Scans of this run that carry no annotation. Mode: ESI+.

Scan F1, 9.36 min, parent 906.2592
59.0635;2
221.0822;3
281.0509;4
341.0187;5
355.0667;10
429.0904;16
575.5010;2
587.4941;2
588.5067;3
589.5044;3
603.5336;8
604.5186;2
605.5285;1
870.7593;8
871.7582;3
889.2363;1
889.7702;2
906.2550;100

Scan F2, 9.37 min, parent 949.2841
59.0621;1
59.0680;1
102.1290;2
103.0897;1
578.5344;1
666.4971;2
765.7535;2
867.7600;2
946.7385;1
949.2821;100

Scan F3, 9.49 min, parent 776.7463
284.2932;3
477.3932;5
479.4085;6
491.4078;3
494.4915;10
505.4221;13
507.4384;7
512.5031;3
519.4380;3
520.5056;4
522.5228;38
533.4554;6
540.5328;14
547.4677;6
561.4881;3
575.5008;3
758.7342;19
776.7378;100

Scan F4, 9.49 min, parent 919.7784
601.5175;24
602.5215;45
603.5330;12
604.5357;23
866.7658;10
884.7748;100

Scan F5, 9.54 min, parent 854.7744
535.4642;4
549.4823;17
551.5000;10
552.5016;3
553.5042;5
563.5023;21
565.5145;56
567.4929;3
577.5200;5
578.5195;3
579.5224;7
580.4928;7
581.4986;9
819.7472;3
837.7468;12
854.7656;100

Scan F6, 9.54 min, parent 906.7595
59.0634;4
575.4999;10
577.5126;13
589.5172;100
591.5288;20
601.5179;18
603.5323;70
604.5344;14
605.5359;17
606.5153;16
607.5154;25
615.5321;9
617.5498;11
630.5489;7
631.5511;10
853.7568;6
871.7720;93
889.7750;33

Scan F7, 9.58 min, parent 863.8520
225.1851;4
563.4653;19
564.4677;41
576.5056;5
577.5130;6
578.5168;8
603.5329;40
604.5378;100
846.7229;5
863.8436;16

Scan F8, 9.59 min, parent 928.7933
184.0714;4
339.2861;1
575.5049;1
577.5197;4
589.5090;1
591.4984;3
601.5147;1
603.5292;11
605.5104;5
611.4949;3
619.5284;3
627.5345;3
629.5092;15
637.4998;1
655.5125;2
893.7529;16
911.7733;7
928.7877;100

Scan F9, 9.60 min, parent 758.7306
184.0728;31
264.2677;15
374.3791;18
392.3837;3
502.4958;12
722.7158;5
740.7190;67
758.7354;100

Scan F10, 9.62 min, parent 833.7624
59.0634;6
534.4868;100
560.4989;4
562.5165;8
816.7390;90

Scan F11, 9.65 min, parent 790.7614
237.2213;4
311.2585;8
491.4089;39
493.4242;42
517.4245;9
519.4389;100
521.4555;35
545.4555;18
547.4700;86
549.4871;10
573.4865;22
575.5016;45
601.5188;6
603.5325;12
773.6638;11

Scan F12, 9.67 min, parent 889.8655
549.4881;23
550.4904;39
575.5005;24
576.5076;41
577.5181;41
578.5195;67
589.4824;35
590.4837;59
591.4973;24
602.5225;17
603.5319;52
604.5343;89
616.5007;16
618.5159;14
630.5522;37
854.7283;18
872.7388;81
889.8671;100

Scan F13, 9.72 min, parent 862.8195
313.2735;4
339.2900;4
523.4704;7
547.4720;8
549.4853;48
550.4874;10
551.4946;14
563.4618;39
575.5021;52
577.5167;100
578.5229;15
579.5233;18
589.4818;19
591.4963;18
603.5306;31
827.7043;5
845.7169;19

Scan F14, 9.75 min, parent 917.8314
571.4717;13
572.4730;25
576.5076;9
577.5145;15
578.5178;22
601.5195;6
602.5184;14
603.5318;41
604.5356;71
617.5110;50
618.5159;100
619.5319;11
620.5256;6
622.4871;11
630.5482;10
644.5310;10
882.7579;22
900.7630;74

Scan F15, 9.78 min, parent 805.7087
505.5161;10
506.4262;12
507.4383;11
508.4421;17
520.4408;14
522.5223;59
523.5268;100
533.4545;24
534.4592;44
536.4739;13
540.5327;23
541.5366;41
547.4709;9
548.4711;24
562.4896;20
574.4895;9
576.5053;11
787.7708;62

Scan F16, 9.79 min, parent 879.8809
533.4468;15
564.5009;11
575.4965;17
576.5056;30
577.5139;24
578.5149;28
579.5255;25
580.4677;9
580.5142;24
592.5383;25
603.5371;10
604.5430;20
605.5194;10
606.5338;12
797.6613;100
821.6545;22
862.6970;9
862.7728;10

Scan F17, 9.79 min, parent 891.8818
88.1131;13
522.5244;2
547.4689;3
574.4910;2
576.5069;3
577.5112;7
578.5199;10
591.4948;8
592.5003;13
593.5103;2
603.5316;7
604.5349;16
606.5491;2
618.5148;4
804.7767;12
856.7489;2
874.7544;7
891.8757;100

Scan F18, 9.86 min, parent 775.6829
184.0684;2
493.4227;13
519.4364;7
521.4556;50
547.4702;12
549.4832;11
575.5044;6
575.5269;3
757.6484;4
775.6749;100

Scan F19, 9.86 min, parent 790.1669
184.0734;20
313.2740;7
493.4495;5
517.4282;9
519.4433;48
521.4565;100
547.4694;56
549.4881;27
575.4995;5
605.5356;12
649.5375;6

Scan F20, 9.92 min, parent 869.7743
545.4539;32
546.4583;54
547.4708;44
548.4742;74
550.4883;22
570.4575;29
571.4689;35
572.4740;64
573.4861;40
574.4895;72
597.4852;31
598.4894;70
599.5019;42
600.5043;89
601.5150;19
602.5203;44
626.5150;18
852.7114;100

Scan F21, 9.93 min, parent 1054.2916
147.0632;1
184.0721;1
221.0827;3
266.9983;1
281.0528;5
295.0992;1
341.0143;2
355.0701;10
415.0372;1
429.0922;5
503.1067;5
577.1207;2
1037.2683;2
1054.2944;100

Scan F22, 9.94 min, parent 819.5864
311.2579;11
519.4391;34
520.4432;50
521.4550;31
522.4582;47
545.4553;11
546.4589;21
547.4703;80
548.4730;100
549.4851;23
550.4901;41
573.4868;13
574.4902;29
575.5018;42
576.5046;74
602.5212;8
604.5372;19
802.6992;18

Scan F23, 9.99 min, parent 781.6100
482.4294;27
496.4453;27
507.4381;56
508.4419;100
509.4543;58
510.4591;99
521.4551;28
522.4585;62
523.4713;24
524.4742;49
535.4708;35
536.4715;85
537.4857;33
538.4871;81
550.4879;36
552.5066;40
564.5056;29
578.5224;21

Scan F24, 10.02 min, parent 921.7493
311.2446;10
312.2410;5
339.2882;4
548.4715;5
574.4858;8
575.5002;66
576.5048;100
600.5066;7
602.5173;6
606.5515;9
619.5262;7
620.5324;13
621.4843;17
622.4894;34
624.4991;7
649.5143;14
650.5206;33
904.7469;39

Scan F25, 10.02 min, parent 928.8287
88.1130;1
102.1287;20
577.5194;2
589.5133;1
603.5371;4
629.5306;2
655.5397;1
911.7726;1
928.8195;100

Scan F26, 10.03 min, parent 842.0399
88.1139;50
184.0759;23
233.1920;22
533.4633;26
535.4792;21
547.4675;52
552.5040;22
553.5102;30
561.4778;38
561.4991;22
571.4678;23
573.4859;100
575.5056;55
582.5554;21
587.4843;22
823.7067;19
824.7742;29
825.6622;26

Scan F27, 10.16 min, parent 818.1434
311.2577;10
495.4491;14
519.4229;7
519.4438;9
521.4407;6
521.4719;11
523.4650;9
535.4505;6
545.4533;26
547.4686;54
547.5077;15
549.4901;100
551.4947;6
573.4757;16
575.4937;25
577.5120;8
577.5376;12
603.5274;8

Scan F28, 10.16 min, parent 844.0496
233.1820;6
339.2905;5
521.4502;26
545.4515;17
547.4670;14
547.4930;5
549.4559;5
549.4915;12
571.4631;7
573.4845;42
575.5031;100
577.5227;18
599.5009;4
601.5113;12
603.5280;5
827.6889;6
827.7197;7

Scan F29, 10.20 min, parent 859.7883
535.4724;24
536.4745;40
549.4868;51
550.4885;94
559.4675;34
560.4751;53
562.4905;18
564.5078;21
573.4864;19
574.4866;42
586.4846;28
587.4998;23
588.5050;48
589.5186;48
590.5207;100
603.5348;24
604.5366;54
842.7263;42

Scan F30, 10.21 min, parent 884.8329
275.2376;7
311.2586;8
339.2900;11
561.4869;46
563.5023;18
573.4852;7
575.5027;100
585.4869;39
587.5027;17
589.5190;18
599.5026;16
611.5018;8
613.5186;43
615.5325;14
627.5329;6
849.7303;7
866.8289;10
867.7421;34

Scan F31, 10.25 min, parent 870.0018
233.1920;40
313.2723;14
545.4585;19
547.4734;100
549.4785;25
571.4647;42
573.4750;30
573.4957;18
575.4980;47
577.5220;12
597.4791;26
599.4792;14
599.5085;33
601.4938;26
601.5239;65
603.5362;65
851.7465;17
853.7095;30

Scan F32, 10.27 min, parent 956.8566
88.1125;2
102.1281;28
956.8550;100

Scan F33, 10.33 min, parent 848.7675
237.2202;5
265.2513;7
313.2727;7
339.2883;6
547.4697;10
549.4824;100
551.0183;5
551.3730;5
551.5063;9
575.4979;75
577.5132;90
603.5288;55
831.7393;23
846.0573;6
848.7637;53

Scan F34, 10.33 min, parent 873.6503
313.2727;7
549.4852;37
550.4883;61
551.5023;6
552.5013;9
573.4846;37
574.4883;71
575.5011;19
576.5027;26
577.5159;10
578.5202;18
599.4978;10
600.5035;25
601.5189;18
602.5191;37
603.5308;50
604.5359;100
856.7418;26

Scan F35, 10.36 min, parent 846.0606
523.4716;7
546.4712;7
547.4667;67
549.4816;26
563.4865;9
563.5092;9
573.4804;11
573.5084;19
574.4864;6
574.5056;9
575.5046;100
576.5206;8
577.5162;100
591.5112;8
601.5277;10
603.5291;25
829.6873;10
829.7700;7

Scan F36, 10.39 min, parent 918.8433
88.1135;20
605.5491;2
612.8859;2
613.8901;32
614.8937;12
918.8412;100

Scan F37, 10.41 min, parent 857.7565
313.2724;1
339.2881;1
527.4874;1
545.4971;1
573.4943;1
575.4998;20
577.5178;5
601.5175;10
603.5252;21
839.7430;7
857.7520;100

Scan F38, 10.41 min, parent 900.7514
245.2260;5
263.2362;11
265.2517;7
339.2881;16
575.4995;35
577.5158;5
601.5145;100
603.1271;6
603.5291;96
627.5327;6
629.5460;34
865.7612;12
883.7691;55
897.9189;7

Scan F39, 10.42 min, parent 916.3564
59.0631;6
610.8693;8
611.8762;100
612.8818;95
613.8857;36
614.8939;4
633.6334;6

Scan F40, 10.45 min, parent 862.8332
265.2522;5
549.4859;13
561.4846;7
563.4995;100
565.5165;11
575.5002;40
577.5152;64
589.5153;58
591.5304;47
603.5309;55
617.5492;5
845.7563;13

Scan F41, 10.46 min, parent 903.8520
340.2921;7
576.5034;8
577.5099;15
578.5170;19
579.5228;17
580.5264;12
601.5156;13
602.5203;52
603.5242;92
604.5294;100
605.5384;78
606.5424;63
629.5392;11
630.5468;15
631.5548;12
632.5572;12
868.7676;8
886.7824;41

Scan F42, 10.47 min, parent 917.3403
603.5293;3
605.5351;2
611.8757;4
612.8813;54
613.8885;29
614.8981;2
616.5361;3
617.5421;6
633.6373;5
634.6370;3
917.3408;100

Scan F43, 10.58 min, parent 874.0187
339.2758;6
551.4978;13
573.4830;19
574.4977;37
575.5039;100
576.5110;31
577.5157;41
591.5289;22
600.5005;7
601.4969;8
601.5270;24
602.5134;28
603.5312;73
604.5132;9
604.5455;24
786.6171;11
855.7875;9
856.7188;9

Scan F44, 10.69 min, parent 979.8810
339.2879;11
602.5212;8
604.5362;6
606.5511;7
627.5296;19
628.5353;32
629.5410;12
630.5498;21
631.5592;13
632.5666;22
654.5501;8
655.5635;51
656.5659;100
658.5784;11
679.5620;19
680.5651;44
944.8052;8
962.8199;79

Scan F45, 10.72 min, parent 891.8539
564.5063;6
566.5222;6
577.5191;13
578.5222;24
589.5193;13
590.5225;24
591.5345;67
592.5372;100
603.5345;32
604.5375;61
605.5496;13
606.5529;26
617.5502;12
618.5538;27
620.5699;8
874.7922;10

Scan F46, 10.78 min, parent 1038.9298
60.0830;1
88.1142;4
102.1292;12
603.5288;2
604.5272;1
631.5720;1
632.5567;4
904.8187;6
904.8505;2
909.7779;4
937.8135;3
1038.9410;100

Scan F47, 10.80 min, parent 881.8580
553.5122;5
577.5168;12
578.5211;48
579.5267;92
580.5311;100
581.5398;76
582.5443;53
605.5478;8
606.5509;36
607.5565;68
608.5596;62

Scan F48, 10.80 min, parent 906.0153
265.2526;6
577.5173;28
578.5204;38
603.5314;54
604.5352;74
605.5462;74
606.5498;100
631.5643;21
632.5671;36
634.5843;6
888.8087;20
902.9421;5

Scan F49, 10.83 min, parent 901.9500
577.5148;12
578.5201;19
601.5178;20
602.5181;47
603.5345;100
604.5359;26
628.5408;6
884.7797;11

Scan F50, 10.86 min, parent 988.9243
88.1131;7
102.1285;19
962.8254;1
988.9164;100

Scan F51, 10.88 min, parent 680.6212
369.3537;46
381.3567;18
383.3696;9
495.2642;24
551.3255;24
607.3909;34
663.4569;100

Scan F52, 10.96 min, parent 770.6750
369.3497;100
629.5446;18
770.6805;52

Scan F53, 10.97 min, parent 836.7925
184.0744;5
521.4644;5
536.4686;7
537.4976;56
549.4734;8
549.4915;25
551.5060;20
563.4988;44
563.5297;100
565.5193;23
565.5494;46
577.5056;31
591.5362;17
591.5697;7
591.5858;6
776.5835;6
819.7369;5
819.7937;9

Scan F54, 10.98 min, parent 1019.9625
102.1297;7
104.0728;4
369.3490;69
737.6913;8
937.8234;100
961.8192;5

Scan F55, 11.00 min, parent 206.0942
66.0590;4
119.0273;11
121.0328;11
125.0911;11
127.9662;11
149.0222;43
150.0271;100
171.1078;30
189.1154;14

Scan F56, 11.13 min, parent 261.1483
98.9755;63
98.9803;18
99.9807;36
100.9753;18
121.1028;40
140.0014;11
141.0087;32
158.9947;23
201.0706;26
244.2052;56
261.1444;100

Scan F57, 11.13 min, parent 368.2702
81.0714;4
88.1139;100
89.1162;56
90.1202;9
102.1282;6
105.0714;4
133.1030;5
145.1020;5
147.1172;4
160.1230;8
368.2692;60

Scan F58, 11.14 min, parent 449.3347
59.0633;100
102.1349;5
171.1478;15

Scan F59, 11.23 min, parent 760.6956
184.0726;100
301.2868;7
369.3493;64
383.3666;32
743.6721;5
760.6959;35

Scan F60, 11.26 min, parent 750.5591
88.1129;8
149.1337;1
203.1757;2
204.1820;1
243.2064;1
257.2233;1
287.2715;1
302.2837;1
364.3223;1
365.3327;2
368.3364;2
369.3486;7
370.3515;20
371.3588;8
715.6506;1
733.6838;9
748.1620;1
750.5522;100

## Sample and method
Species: Homo sapiens
Sample: material: cells; medium: delipidated serum DMEM; treatment: BSA-oleic acid; method: positive mode QTOF; genotype: LOC antisense knockdown; dose: 200 uM; time: 24 hours; strain: HuH-7_Lok
Title: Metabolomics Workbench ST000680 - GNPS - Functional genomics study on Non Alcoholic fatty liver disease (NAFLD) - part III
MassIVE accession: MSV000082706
